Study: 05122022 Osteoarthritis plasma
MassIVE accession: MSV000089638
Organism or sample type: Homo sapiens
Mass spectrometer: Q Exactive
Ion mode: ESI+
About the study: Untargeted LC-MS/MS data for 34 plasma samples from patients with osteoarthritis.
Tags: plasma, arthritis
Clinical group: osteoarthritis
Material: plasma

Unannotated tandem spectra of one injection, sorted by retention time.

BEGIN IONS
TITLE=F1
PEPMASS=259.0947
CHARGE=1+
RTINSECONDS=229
119.8535 7
153.1076 6
167.0960 7
193.9898 7
213.8668 6
213.8872 6
259.0946 100
END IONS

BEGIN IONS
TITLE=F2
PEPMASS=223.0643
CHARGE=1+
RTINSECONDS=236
52.9514 14
77.0646 17
107.0858 28
109.1014 20
118.1040 19
123.0812 21
145.1019 17
165.0905 18
165.1271 21
223.0635 100
END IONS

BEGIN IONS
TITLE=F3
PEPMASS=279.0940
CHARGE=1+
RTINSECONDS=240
73.9764 2
80.9481 10
149.0235 5
150.1174 2
201.0466 4
219.0570 22
279.0939 100
END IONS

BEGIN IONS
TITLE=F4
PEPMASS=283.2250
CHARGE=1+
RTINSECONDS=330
55.0547 5
57.0703 12
67.0544 8
69.0703 6
71.0858 7
81.0704 8
95.0854 7
97.1015 13
109.1015 8
149.1328 8
177.8956 6
209.0794 8
247.2407 8
283.2248 100
END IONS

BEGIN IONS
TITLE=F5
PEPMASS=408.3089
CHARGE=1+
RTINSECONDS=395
81.0188 100
94.0264 31
108.0421 8
122.0580 7
136.0733 9
150.0893 13
164.1049 14
178.1204 13
192.1358 11
206.1516 11
221.1752 21
236.1628 8
248.1618 7
250.1782 83
266.1731 21
END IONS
